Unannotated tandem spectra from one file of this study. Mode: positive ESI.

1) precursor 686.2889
466.077(21)
635.169(6)
676.267(100)

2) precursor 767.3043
484.091(47)
564.116(40)
580.109(99)
580.181(100)
630.193(4)

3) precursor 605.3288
202.144(100)
521.203(5)
535.199(41)
564.114(24)
580.112(51)

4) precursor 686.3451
521.203(100)

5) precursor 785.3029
302.207(28)
391.099(16)
411.212(100)
482.159(3)
484.091(7)
494.203(11)
564.116(6)
566.129(5)
580.109(14)
582.125(22)
599.081(2)
772.177(5)
773.133(3)

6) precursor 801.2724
302.207(28)
328.222(25)
391.099(16)
411.212(100)
422.053(8)
482.159(3)
484.091(7)
494.203(11)
564.116(6)
566.129(5)
580.109(14)
582.125(22)

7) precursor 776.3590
302.207(28)
391.099(16)
411.212(100)
482.159(3)
484.091(7)
494.203(11)
564.116(6)
566.129(5)
580.109(14)
582.125(22)

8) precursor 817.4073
245.186(100)
328.222(2)
411.212(10)
582.125(2)

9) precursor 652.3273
422.053(100)

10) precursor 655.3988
345.031(100)

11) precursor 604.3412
102.092(4)
216.124(6)
300.017(10)
385.269(4)
599.391(100)

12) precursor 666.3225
345.031(29)
606.056(100)

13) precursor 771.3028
245.186(100)
411.212(10)

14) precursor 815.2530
391.099(16)
411.212(100)
482.159(3)
484.091(7)
494.203(11)
564.116(6)
566.129(5)
580.109(14)
582.125(22)

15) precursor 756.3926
245.186(100)
328.222(2)
411.212(10)

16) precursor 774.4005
245.186(100)
411.212(10)

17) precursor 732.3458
606.056(100)
729.107(15)
730.112(27)

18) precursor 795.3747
245.186(100)

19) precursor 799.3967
245.186(100)
328.222(2)

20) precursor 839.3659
245.186(100)

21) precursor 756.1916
496.216(8)
636.253(100)
714.122(43)
743.392(18)
750.379(7)

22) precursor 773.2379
496.216(19)
714.122(100)
743.392(42)
750.379(15)

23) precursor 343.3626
268.090(26)
282.107(100)
315.126(29)
325.106(16)

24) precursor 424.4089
206.083(15)
258.080(9)
292.119(100)
294.134(9)
323.196(2)
422.154(8)

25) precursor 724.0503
624.008(100)

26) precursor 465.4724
184.062(48)
237.105(22)
449.192(100)

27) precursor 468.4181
184.062(64)
237.105(29)
315.099(100)
465.296(3)
465.387(16)
466.478(2)

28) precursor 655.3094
396.072(13)
431.064(10)
441.188(100)
545.104(3)
573.229(29)

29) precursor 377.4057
243.221(3)
355.149(77)
359.136(100)

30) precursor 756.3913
245.187(100)
320.170(7)
329.150(5)

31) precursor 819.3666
245.187(100)
265.155(3)
320.170(7)
329.150(5)

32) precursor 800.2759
163.061(100)
343.125(21)
770.289(8)

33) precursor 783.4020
245.187(100)

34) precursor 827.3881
245.318(16)
783.402(100)
809.297(36)

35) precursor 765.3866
245.318(36)
442.185(100)

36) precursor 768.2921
247.192(100)

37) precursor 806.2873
490.086(2)
570.044(8)
667.256(41)
686.267(3)
769.400(100)
781.387(2)
799.393(3)

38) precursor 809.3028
769.400(100)
781.387(2)

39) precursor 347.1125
192.139(100)

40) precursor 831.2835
304.166(100)
570.044(4)
667.256(21)
769.400(52)

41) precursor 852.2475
304.166(100)
368.159(3)
570.044(4)

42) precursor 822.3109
490.086(2)
496.217(2)
570.044(8)
769.400(100)
781.387(2)
799.393(3)

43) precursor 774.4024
205.097(100)
279.170(96)
297.126(21)
722.312(29)
756.395(5)

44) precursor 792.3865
205.097(100)
279.170(96)
297.126(21)
722.312(29)
756.395(5)

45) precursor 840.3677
279.170(7)
304.166(100)
368.159(3)
722.312(2)

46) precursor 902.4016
205.097(8)
279.170(7)
304.166(100)
368.159(3)

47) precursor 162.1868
119.037(100)

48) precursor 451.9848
222.100(100)

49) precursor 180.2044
119.037(100)

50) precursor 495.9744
211.910(100)

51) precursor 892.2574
343.114(34)
346.233(100)
374.228(16)

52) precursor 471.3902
142.123(3)
193.051(38)
228.089(57)
280.121(100)
324.147(33)
357.131(30)
461.159(7)

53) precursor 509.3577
283.010(100)
397.092(55)
469.112(18)
485.120(39)
496.900(7)
505.307(15)

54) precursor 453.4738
142.123(3)
193.051(38)
228.089(57)
280.121(100)
324.147(33)
357.131(30)

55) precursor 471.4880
142.123(3)
193.051(38)
228.089(57)
250.105(4)
280.121(100)
324.147(33)
357.131(30)

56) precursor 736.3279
279.171(100)

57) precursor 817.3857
279.171(100)

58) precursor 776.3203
612.172(17)
647.249(7)
685.304(4)
736.329(100)
773.205(4)

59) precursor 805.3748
279.171(100)
736.329(2)

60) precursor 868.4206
279.171(100)

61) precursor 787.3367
736.329(100)
773.205(4)

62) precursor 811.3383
279.311(61)
466.077(44)
612.172(100)
685.304(22)

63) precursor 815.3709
279.171(100)
